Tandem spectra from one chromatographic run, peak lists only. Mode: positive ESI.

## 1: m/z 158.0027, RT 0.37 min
strong (>30%): 54.9476 70.9424 78.9976 97.0080 106.9922 111.9686 125.0026
medium (5-30%): 84.9602 88.9528 129.9790

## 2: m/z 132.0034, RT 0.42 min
strong (>30%): 97.0080 99.0036 122.0194
medium (5-30%): 60.9871 61.0113 72.9377 78.9976 80.9932 90.9037
weak (<5%): 68.0501

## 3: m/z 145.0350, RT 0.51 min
strong (>30%): 97.0080 122.0194
medium (5-30%): 60.9871 62.9297 75.0266 78.9975 84.9602 93.0371 121.9663

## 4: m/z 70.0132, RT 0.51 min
strong (>30%): 56.9654 58.1397
medium (5-30%): 50.5641 51.3815 54.5568 56.0184 56.3260 57.4304 62.2925 68.2617

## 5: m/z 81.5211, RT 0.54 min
strong (>30%): 56.9654
medium (5-30%): 79.0547
weak (<5%): 58.9071 73.0412

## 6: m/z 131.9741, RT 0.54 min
strong (>30%): 97.0079 99.0036 122.0193
medium (5-30%): 60.9871 61.0112 78.9974 90.9037
weak (<5%): 68.0501 72.9376 80.9931

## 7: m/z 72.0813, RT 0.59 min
strong (>30%): 55.0549 72.0814
medium (5-30%): 57.0580
weak (<5%): 55.0185 56.0501

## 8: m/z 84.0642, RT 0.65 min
strong (>30%): 56.0501

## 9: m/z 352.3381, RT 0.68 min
strong (>30%): 59.0318 61.0111 75.0266 77.0423 79.0215 91.0578 93.0370
medium (5-30%): 73.0474 77.0059 105.0733

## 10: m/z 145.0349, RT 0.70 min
strong (>30%): 97.0079 122.0193
medium (5-30%): 60.9871 62.9297 75.0266 78.9975 93.0370 121.9663
weak (<5%): 84.9601 99.0035

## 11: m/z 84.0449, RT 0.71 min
strong (>30%): 84.0449
medium (5-30%): 56.0501
weak (<5%): 67.0549

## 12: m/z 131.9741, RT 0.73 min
strong (>30%): 97.0080 99.0036 122.0193
medium (5-30%): 60.9871 61.0112 72.9377 78.9975 80.9932 90.9036

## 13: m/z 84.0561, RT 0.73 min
strong (>30%): 56.0501 84.0561
weak (<5%): 67.0297 67.0548

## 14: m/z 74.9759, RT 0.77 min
strong (>30%): 56.9654 57.0454 58.0294
weak (<5%): 58.0532

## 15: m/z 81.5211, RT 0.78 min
strong (>30%): 56.9654
medium (5-30%): 58.5052 60.8640 67.5105 69.7721 77.3835 79.0547
weak (<5%): 67.7717

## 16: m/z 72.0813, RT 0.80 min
strong (>30%): 55.0549 72.0813
medium (5-30%): 57.0579
weak (<5%): 55.0185

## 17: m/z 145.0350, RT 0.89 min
strong (>30%): 97.0080 122.0194
medium (5-30%): 60.9871 62.9296 75.0266 78.9976 84.9602 93.0370 121.9663
weak (<5%): 99.0037

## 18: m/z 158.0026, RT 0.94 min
strong (>30%): 54.9475 70.9424 78.9976 97.0080 111.9686 125.0026
medium (5-30%): 88.9528 106.9922 129.9789
weak (<5%): 139.9632

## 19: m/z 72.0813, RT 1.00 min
strong (>30%): 55.0549 72.0814
medium (5-30%): 57.0579
weak (<5%): 55.0185

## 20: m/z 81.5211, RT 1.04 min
strong (>30%): 56.9654
medium (5-30%): 79.0185 79.0547
weak (<5%): 75.9819

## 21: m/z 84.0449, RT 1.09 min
strong (>30%): 84.0449
medium (5-30%): 56.0501

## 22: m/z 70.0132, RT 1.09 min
strong (>30%): 56.9655

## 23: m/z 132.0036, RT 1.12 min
strong (>30%): 97.0080 99.0037 122.0194
medium (5-30%): 60.9871 61.0113 72.9378 78.9976 90.9036
weak (<5%): 68.0501 80.9933

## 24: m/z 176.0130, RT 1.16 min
strong (>30%): 78.9976 97.0080 106.9922 125.0027
medium (5-30%): 81.0010 88.9531 122.0195 130.0171 158.0028 176.0134

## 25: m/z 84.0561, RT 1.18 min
strong (>30%): 56.0501 84.0562
weak (<5%): 67.0549

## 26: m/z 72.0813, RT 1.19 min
strong (>30%): 55.0549 72.0814
medium (5-30%): 57.0579
weak (<5%): 55.0184

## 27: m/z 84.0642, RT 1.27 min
strong (>30%): 56.0501

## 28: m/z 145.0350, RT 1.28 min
strong (>30%): 122.0194
medium (5-30%): 60.9871 62.9297 75.0267 78.9976 84.9603 93.0370 97.0080 121.9663
weak (<5%): 99.0445

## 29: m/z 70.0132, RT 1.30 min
strong (>30%): 56.9654
medium (5-30%): 50.7094 54.5772 55.2549 58.1712 58.4843 62.5541 66.6228 67.3199 67.5104

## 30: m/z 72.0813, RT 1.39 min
strong (>30%): 55.0549 72.0813
medium (5-30%): 57.0579
weak (<5%): 55.0185

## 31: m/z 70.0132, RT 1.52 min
strong (>30%): 56.9655
medium (5-30%): 54.6636 58.2619

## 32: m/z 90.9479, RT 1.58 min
strong (>30%): 56.9654
medium (5-30%): 72.9377 79.0184
weak (<5%): 90.9481

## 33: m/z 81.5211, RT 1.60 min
strong (>30%): 56.9655
medium (5-30%): 79.0547

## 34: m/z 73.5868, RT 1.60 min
strong (>30%): 51.0580 72.0814
medium (5-30%): 55.0549 56.0501 58.0658 70.0657

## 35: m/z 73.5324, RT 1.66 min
strong (>30%): 51.0580 58.0658
medium (5-30%): 55.0549 56.0501 68.0500 70.0657 71.0297
weak (<5%): 65.0736 67.0548

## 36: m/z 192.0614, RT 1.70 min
strong (>30%): 100.0247 105.0035 128.0193
medium (5-30%): 68.9827 82.0142 86.9932 110.0089 118.0350 132.9026 146.0297

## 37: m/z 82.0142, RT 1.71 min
strong (>30%): 71.0297
medium (5-30%): 56.9654 62.0245
weak (<5%): 80.0349 82.0143

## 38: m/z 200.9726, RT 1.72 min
strong (>30%): 84.9602 134.9989 162.9937
medium (5-30%): 56.9654 102.9706 116.9885 144.9831 153.0094 190.9887 200.9729

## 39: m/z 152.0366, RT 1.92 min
strong (>30%): 70.9803 84.0119 88.9908 102.0222 112.0065 130.0169
medium (5-30%): 107.0011
weak (<5%): 69.9835 120.0326 148.0274

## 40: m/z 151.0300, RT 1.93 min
strong (>30%): 68.9827 69.9836 83.0151 87.9940 101.0255 111.0098 129.0199
medium (5-30%): 82.0143 86.9932 128.0193

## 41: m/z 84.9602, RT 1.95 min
strong (>30%): 56.9655 84.9602
medium (5-30%): 71.9525

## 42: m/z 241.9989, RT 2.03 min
strong (>30%): 134.9988 162.9937 190.9886 218.9835
medium (5-30%): 84.9602 98.9781 116.9885 144.9831 172.9781 200.9729

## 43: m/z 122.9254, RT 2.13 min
strong (>30%): 53.9459 69.0454 78.0630 79.9929 80.0500 81.0452 81.1175 83.0609 96.0448 112.0394

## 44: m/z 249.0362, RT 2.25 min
strong (>30%): 101.0087 119.0191 129.0033 143.0188 147.0137 189.0243
medium (5-30%): 131.0190 155.0188 159.0137 161.0294

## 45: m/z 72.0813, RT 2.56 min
strong (>30%): 55.0549 72.0814
medium (5-30%): 57.0580
weak (<5%): 53.0392 56.0501

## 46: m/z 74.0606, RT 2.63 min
strong (>30%): 56.0501 74.0606
medium (5-30%): 57.0342
weak (<5%): 58.5581 62.0006 65.9953 67.4272 68.2322 69.3254 69.5473

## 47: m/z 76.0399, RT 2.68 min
strong (>30%): 58.0294 58.0658 76.0399
medium (5-30%): 59.0498

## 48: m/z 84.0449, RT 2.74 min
strong (>30%): 84.0449
medium (5-30%): 56.0501
weak (<5%): 67.0548

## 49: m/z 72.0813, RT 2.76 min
strong (>30%): 55.0549 72.0814
medium (5-30%): 57.0579
weak (<5%): 55.0185 56.0501

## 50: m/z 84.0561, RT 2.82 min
strong (>30%): 56.0501 84.0561
weak (<5%): 67.0549

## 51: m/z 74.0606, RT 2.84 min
strong (>30%): 56.0501 74.0606
medium (5-30%): 57.0341
weak (<5%): 51.0518 51.1336 52.2473 55.5659 62.6055 63.2104 68.8382

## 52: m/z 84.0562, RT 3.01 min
strong (>30%): 56.0501 84.0561
weak (<5%): 55.0548 67.0548

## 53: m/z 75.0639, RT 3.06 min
strong (>30%): 56.9654 57.0453 57.0534 58.0294 75.0639
medium (5-30%): 57.0341 63.0317 64.9674 69.0863
weak (<5%): 62.6679

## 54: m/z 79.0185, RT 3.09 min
strong (>30%): 56.9654
medium (5-30%): 58.5053 63.9984 67.5105 79.0218
weak (<5%): 61.0113 76.5157 79.0184

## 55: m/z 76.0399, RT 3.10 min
strong (>30%): 58.0294 76.0399
medium (5-30%): 58.0658 59.0498

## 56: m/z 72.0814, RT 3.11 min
strong (>30%): 55.0549 72.0814
medium (5-30%): 57.0579
weak (<5%): 56.0501

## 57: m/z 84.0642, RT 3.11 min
strong (>30%): 56.0501
weak (<5%): 67.0548

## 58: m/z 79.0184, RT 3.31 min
strong (>30%): 56.9654
medium (5-30%): 58.5052 63.9983 67.5105 79.0217
weak (<5%): 76.5157

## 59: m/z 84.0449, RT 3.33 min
strong (>30%): 84.0449
medium (5-30%): 56.0501
weak (<5%): 67.0548

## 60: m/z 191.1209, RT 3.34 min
strong (>30%): 56.9654
medium (5-30%): 84.9601 100.9913 119.0018 128.9859 144.9808 146.9962 162.9913 165.0067 172.9760

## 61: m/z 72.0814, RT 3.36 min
strong (>30%): 55.0549 72.0814
medium (5-30%): 57.0580
weak (<5%): 53.0392 56.0501

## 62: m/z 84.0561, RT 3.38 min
strong (>30%): 56.0501 84.0561
weak (<5%): 67.0548

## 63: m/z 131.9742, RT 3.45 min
strong (>30%): 61.0113 97.0080 99.0036 122.0194
medium (5-30%): 60.9871 68.0501 78.9975 80.9931 90.9036
weak (<5%): 72.9377

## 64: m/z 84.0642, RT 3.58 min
strong (>30%): 56.0501
medium (5-30%): 67.0549
weak (<5%): 67.0297

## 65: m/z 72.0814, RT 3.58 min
strong (>30%): 55.0549 72.0814
medium (5-30%): 57.0579
weak (<5%): 53.0392 55.0185 56.0501

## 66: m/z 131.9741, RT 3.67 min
strong (>30%): 61.0113 97.0079 99.0036 122.0193
medium (5-30%): 60.9871 68.0500 72.9377 78.9975 80.9932 90.9036

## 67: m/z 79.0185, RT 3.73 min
strong (>30%): 56.9654
medium (5-30%): 58.5052 63.9984 67.5105 79.0218

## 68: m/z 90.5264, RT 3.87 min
strong (>30%): 56.9655
medium (5-30%): 72.9377 79.0184
weak (<5%): 70.0131

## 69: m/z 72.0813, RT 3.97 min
strong (>30%): 55.0549 72.0814
medium (5-30%): 57.0579
weak (<5%): 55.0185

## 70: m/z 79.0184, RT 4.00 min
strong (>30%): 56.9655
medium (5-30%): 58.5052 63.9984 67.5105 79.0216

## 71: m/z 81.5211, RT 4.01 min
strong (>30%): 56.9654
medium (5-30%): 62.2080 67.5105 79.0547
weak (<5%): 53.8361 63.5665

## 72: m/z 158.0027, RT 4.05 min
strong (>30%): 70.9424 78.9976 97.0080 111.9686 125.0026
medium (5-30%): 54.9475 88.9528 106.9922 129.9790 139.9633

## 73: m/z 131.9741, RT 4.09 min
strong (>30%): 61.0113 97.0080 99.0037 122.0194
medium (5-30%): 60.9871 68.0501 72.9378 78.9976 90.9037
weak (<5%): 80.9931

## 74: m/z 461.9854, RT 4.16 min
strong (>30%): 56.9655 98.9757 116.9861 188.0052 246.0109 264.0210
medium (5-30%): 134.9787 206.0157 237.9875 279.9981

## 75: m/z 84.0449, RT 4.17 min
strong (>30%): 84.0449
medium (5-30%): 56.0502
weak (<5%): 67.0548

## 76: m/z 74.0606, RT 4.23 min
strong (>30%): 56.0501 74.0606
medium (5-30%): 57.0341
weak (<5%): 57.0706 58.0658 59.0736

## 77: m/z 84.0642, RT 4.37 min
strong (>30%): 56.0501
weak (<5%): 67.0548

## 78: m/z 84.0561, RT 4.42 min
strong (>30%): 56.0502 84.0561
weak (<5%): 67.0549

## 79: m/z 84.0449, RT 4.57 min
strong (>30%): 84.0449
medium (5-30%): 56.0501
weak (<5%): 67.0548

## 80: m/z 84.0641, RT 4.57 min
strong (>30%): 56.0501
weak (<5%): 67.0549

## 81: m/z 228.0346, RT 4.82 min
strong (>30%): 86.9932 105.0036 187.0087 205.0191
medium (5-30%): 68.9827 97.0080 131.0190 159.0137 204.9922 223.0027

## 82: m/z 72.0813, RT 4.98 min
strong (>30%): 55.0549 72.0814
medium (5-30%): 57.0580

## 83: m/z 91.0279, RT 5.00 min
strong (>30%): 56.9654
medium (5-30%): 65.0391 68.9612 79.0183

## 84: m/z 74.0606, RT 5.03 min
strong (>30%): 74.0606
medium (5-30%): 56.0501 57.0342
weak (<5%): 57.0705 58.0658 59.0736

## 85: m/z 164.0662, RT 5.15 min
strong (>30%): 122.0193
medium (5-30%): 78.9975 97.0079 100.0247 118.0350 146.0599
weak (<5%): 60.9871 99.0036 119.0190 155.0188

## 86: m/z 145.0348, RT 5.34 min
strong (>30%): 97.0080 122.0194
medium (5-30%): 60.9871 62.9296 75.0267 78.9976 93.0370 121.9664
weak (<5%): 104.0089

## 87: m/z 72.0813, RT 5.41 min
strong (>30%): 55.0549 72.0814
medium (5-30%): 57.0580

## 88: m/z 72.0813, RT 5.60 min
strong (>30%): 55.0549 72.0813
medium (5-30%): 57.0579
weak (<5%): 56.0501

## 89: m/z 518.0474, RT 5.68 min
strong (>30%): 56.9654 98.9757 244.0676 302.0729 320.0835
medium (5-30%): 84.9602 88.9372 116.9861 262.0782 286.0781

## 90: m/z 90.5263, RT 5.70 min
strong (>30%): 56.9655
medium (5-30%): 58.5053 67.5104 79.0184
weak (<5%): 52.6032 53.4103 73.6082 76.1722 83.3225 85.0220

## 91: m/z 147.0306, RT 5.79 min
strong (>30%): 124.0150
medium (5-30%): 55.0549 56.0582 60.9871 61.0113 78.9975 97.0079 123.9643 142.0254 147.0307

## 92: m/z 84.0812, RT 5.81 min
strong (>30%): 53.0030 56.0501
medium (5-30%): 74.9695

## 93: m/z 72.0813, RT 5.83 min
strong (>30%): 55.0549 72.0814
medium (5-30%): 57.0580

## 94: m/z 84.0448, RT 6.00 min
strong (>30%): 84.0449
medium (5-30%): 56.0501
weak (<5%): 53.0029 56.0792 63.9278

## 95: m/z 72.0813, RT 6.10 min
strong (>30%): 55.0549 72.0814
medium (5-30%): 57.0580

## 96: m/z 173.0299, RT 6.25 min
strong (>30%): 99.0037 122.0194 150.0142
medium (5-30%): 60.9871 78.9975 80.9932 90.9036 97.0080 132.0036
weak (<5%): 104.0089

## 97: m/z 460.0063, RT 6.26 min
strong (>30%): 98.9758 116.9861
medium (5-30%): 56.9654 134.9965 158.9964 177.0070 228.0365 262.0418 332.9616
weak (<5%): 314.9514

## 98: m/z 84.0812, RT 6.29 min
strong (>30%): 56.0501
medium (5-30%): 67.0548 79.9127 84.0814

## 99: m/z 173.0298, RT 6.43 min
strong (>30%): 99.0036 122.0194 150.0141
medium (5-30%): 60.9871 78.9976 80.9932 97.0080 132.0036
weak (<5%): 90.9036 104.0089

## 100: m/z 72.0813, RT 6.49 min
strong (>30%): 55.0549 72.0814
medium (5-30%): 57.0580

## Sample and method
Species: Arabidopsis thaliana
Acquired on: Q Exactive
Study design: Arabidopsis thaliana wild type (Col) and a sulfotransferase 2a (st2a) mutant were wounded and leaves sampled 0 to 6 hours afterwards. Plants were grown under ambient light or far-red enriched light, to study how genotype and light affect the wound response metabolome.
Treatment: wounding
Material: leaves
Time: 6 h after wounding
Genotype: sulfotransferase 2a mutant
Extract: methanol-water (1:1)
Method: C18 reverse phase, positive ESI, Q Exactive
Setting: far-red enriched light
Dataset: Athaliana WT mutant 0-6h positive mode
